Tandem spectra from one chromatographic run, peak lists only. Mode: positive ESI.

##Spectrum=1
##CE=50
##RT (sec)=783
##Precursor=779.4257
701.127  9999
//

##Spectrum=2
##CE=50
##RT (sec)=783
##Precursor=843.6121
575.101  9925
658.995  9999
//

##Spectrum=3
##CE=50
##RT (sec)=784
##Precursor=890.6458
110.071  9999
114.563  710
120.081  2558
127.496  837
129.102  2780
//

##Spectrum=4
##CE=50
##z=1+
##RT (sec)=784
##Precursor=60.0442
42.034  147
43.018  3520
53.500  111
56.037  94
57.999  94
60.044  9999
//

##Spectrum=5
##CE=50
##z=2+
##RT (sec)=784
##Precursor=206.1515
55.391  2636
58.065  3652
58.343  2629
65.375  2534
84.081  4443
103.956  2575
106.689  2306
115.269  2179
206.153  9999
213.887  2578
//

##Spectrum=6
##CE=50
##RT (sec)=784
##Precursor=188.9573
45.764  5458
54.557  6362
84.080  6908
106.904  9999
159.027  6176
//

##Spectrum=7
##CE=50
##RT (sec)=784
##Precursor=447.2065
50.618  7612
56.833  7128
63.049  7177
68.231  8686
70.065  9999
74.200  7865
94.745  7499
193.485  8061
290.188  9853
//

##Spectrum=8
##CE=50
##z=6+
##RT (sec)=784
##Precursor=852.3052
510.683  9833
712.174  9999
732.899  9218
882.787  9833
979.346  9350
//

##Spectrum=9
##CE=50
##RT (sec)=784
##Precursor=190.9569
46.373  4255
108.904  9999
178.256  4619
//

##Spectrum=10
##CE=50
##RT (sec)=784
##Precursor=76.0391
70.844  5488
76.039  9999
//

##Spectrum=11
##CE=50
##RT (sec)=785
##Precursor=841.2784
454.771  7548
727.396  9999
//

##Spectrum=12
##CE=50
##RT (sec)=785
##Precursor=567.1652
113.884  8612
135.927  9330
304.795  9999
429.422  9013
//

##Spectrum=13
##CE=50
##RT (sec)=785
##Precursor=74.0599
46.065  9999
74.060  918
//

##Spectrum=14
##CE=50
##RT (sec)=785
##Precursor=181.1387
61.059  3791
74.078  9999
76.094  526
117.104  337
121.087  2304
135.114  1161
164.112  645
181.139  3195
//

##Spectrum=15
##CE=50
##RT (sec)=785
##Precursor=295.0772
63.113  8959
109.331  8822
149.521  9999
210.635  8940
233.574  9652
//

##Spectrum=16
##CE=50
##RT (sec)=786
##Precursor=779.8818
84.044  7690
84.081  9999
86.097  6391
129.102  5341
338.894  4304
424.257  4899
705.612  5297
//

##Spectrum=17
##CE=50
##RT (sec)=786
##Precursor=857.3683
509.441  8925
600.754  9999
//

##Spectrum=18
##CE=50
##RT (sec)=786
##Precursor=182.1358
63.989  3217
74.079  9999
94.068  3825
139.123  6742
//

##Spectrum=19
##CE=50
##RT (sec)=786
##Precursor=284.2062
56.999  9096
64.128  9999
112.381  9774
128.170  9525
200.177  8725
205.351  9877
//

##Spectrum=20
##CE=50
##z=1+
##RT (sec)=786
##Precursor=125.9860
41.584  1916
43.358  1909
48.303  2062
63.123  2005
80.049  2174
108.044  9999
//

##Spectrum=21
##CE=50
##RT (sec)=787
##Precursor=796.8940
84.081  6865
86.097  3108
94.012  2944
110.071  9999
120.081  2715
129.102  3718
325.367  2920
450.274  2805
//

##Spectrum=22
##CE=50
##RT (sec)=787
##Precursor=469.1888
52.408  9999
54.643  8188
94.130  8046
111.884  8310
118.960  9047
201.532  9291
//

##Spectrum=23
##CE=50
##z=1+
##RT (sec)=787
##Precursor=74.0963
46.065  1077
74.096  9999
//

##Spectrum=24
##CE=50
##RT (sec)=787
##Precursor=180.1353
61.059  3703
73.075  9999
74.079  5200
180.135  2429
//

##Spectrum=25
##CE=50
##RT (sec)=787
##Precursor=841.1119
485.642  9999
//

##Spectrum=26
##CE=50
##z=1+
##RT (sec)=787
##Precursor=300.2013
80.085  9999
81.922  9198
225.275  9306
252.998  8554
//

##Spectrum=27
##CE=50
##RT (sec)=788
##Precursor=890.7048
570.591  9999
//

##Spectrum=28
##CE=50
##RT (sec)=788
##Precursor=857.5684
448.049  7004
811.588  9999
847.732  7792
//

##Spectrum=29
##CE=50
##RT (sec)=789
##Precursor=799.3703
84.080  7714
86.097  6884
110.071  9999
129.103  6528
132.919  5829
227.886  4855
629.093  5781
//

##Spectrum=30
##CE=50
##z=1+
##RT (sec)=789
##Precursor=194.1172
58.065  3525
107.049  3127
135.044  9999
194.117  7328
//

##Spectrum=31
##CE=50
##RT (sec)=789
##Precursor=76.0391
49.555  9086
51.867  9999
54.567  8822
//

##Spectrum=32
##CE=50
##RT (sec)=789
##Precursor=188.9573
42.799  3838
77.321  3086
105.858  3000
106.905  9999
121.236  3159
122.305  3452
145.527  3366
//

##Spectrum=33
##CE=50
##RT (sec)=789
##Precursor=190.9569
59.434  2998
68.327  2732
108.904  9999
125.019  3169
177.696  3005
//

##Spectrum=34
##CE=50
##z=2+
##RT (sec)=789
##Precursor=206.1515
60.759  3056
71.112  2683
75.464  2442
114.515  2976
156.408  2396
206.152  9999
215.599  2612
//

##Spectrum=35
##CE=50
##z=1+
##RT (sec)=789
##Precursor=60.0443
42.034  205
43.018  3632
60.044  9999
//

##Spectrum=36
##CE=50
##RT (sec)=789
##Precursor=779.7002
436.660  9999
//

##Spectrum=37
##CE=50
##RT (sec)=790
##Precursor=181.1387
61.059  4111
74.078  9999
81.101  412
94.028  410
103.066  415
121.087  2252
135.115  1311
144.836  431
164.112  504
181.139  3589
//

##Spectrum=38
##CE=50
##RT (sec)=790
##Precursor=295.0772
94.854  6118
95.318  6381
97.724  6132
119.445  6747
123.570  5185
157.124  5703
223.961  5698
271.891  9999
//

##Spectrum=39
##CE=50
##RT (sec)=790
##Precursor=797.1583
559.716  9999
626.206  9963
706.221  8736
//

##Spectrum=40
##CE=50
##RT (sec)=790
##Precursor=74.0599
46.065  9999
74.060  737
//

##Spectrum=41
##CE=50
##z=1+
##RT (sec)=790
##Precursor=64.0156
40.912  9062
47.732  9999
51.317  9457
//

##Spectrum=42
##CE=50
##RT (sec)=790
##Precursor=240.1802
54.178  8573
65.704  9599
67.564  8056
94.240  9999
235.914  8490
//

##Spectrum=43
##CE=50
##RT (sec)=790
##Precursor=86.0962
61.059  3037
86.096  9999
//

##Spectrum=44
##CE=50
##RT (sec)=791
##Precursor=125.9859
53.038  2326
108.044  9999
122.954  2458
//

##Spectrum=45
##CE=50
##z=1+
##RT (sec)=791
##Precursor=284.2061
127.681  9530
281.336  9999
//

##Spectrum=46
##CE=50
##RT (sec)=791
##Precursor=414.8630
95.292  8837
104.545  8373
157.722  9672
161.649  9999
198.411  9306
214.497  9130
//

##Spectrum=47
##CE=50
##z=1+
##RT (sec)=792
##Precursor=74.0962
46.065  1005
74.096  9999
//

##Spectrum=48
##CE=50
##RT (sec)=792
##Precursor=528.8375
64.288  9716
73.151  8207
153.147  7836
154.858  7494
227.107  8461
473.608  9999
//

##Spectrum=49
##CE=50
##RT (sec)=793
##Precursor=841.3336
668.015  9999
//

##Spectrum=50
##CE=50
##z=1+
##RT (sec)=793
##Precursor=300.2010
133.634  9657
155.612  9999
//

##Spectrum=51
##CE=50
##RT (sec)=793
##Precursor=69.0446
51.787  1009
52.439  961
64.400  1007
69.045  9999
//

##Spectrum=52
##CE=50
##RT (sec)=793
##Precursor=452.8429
50.052  6908
188.047  6640
202.761  6899
256.890  9999
307.362  8110
347.010  6694
440.185  6830
//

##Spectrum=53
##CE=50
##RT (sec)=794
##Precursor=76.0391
47.458  4724
49.522  5717
55.814  4580
58.281  4680
76.039  9999
//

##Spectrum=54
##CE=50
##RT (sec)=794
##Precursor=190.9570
49.037  3855
60.921  2920
108.904  9999
157.072  2978
//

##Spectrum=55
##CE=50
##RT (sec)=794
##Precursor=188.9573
43.165  3130
43.574  3672
45.918  3891
47.518  3369
85.726  3244
106.905  9999
119.613  3613
125.056  3352
//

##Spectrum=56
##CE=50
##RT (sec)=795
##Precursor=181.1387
46.076  2146
61.059  3447
74.079  9999
164.800  2802
181.137  2290
//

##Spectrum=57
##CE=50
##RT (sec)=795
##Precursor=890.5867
1059.486  8588
3573.552  9999
//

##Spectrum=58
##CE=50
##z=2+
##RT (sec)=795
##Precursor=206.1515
82.176  2590
82.233  2905
87.297  2614
101.217  3012
114.657  2583
206.152  9999
228.427  3606
//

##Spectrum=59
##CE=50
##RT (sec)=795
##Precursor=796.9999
400.728  9999
570.113  8736
//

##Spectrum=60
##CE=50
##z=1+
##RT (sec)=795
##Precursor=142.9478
44.503  2905
49.745  2634
72.081  3586
75.732  2605
100.112  9999
//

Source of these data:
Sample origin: Homo sapiens (uninfected)
Instrument: Thermo Orbitrap Exploris 240
Dose: 41 µM
Time: 12 h
Material: red blood cells
Health: uninfected
Sample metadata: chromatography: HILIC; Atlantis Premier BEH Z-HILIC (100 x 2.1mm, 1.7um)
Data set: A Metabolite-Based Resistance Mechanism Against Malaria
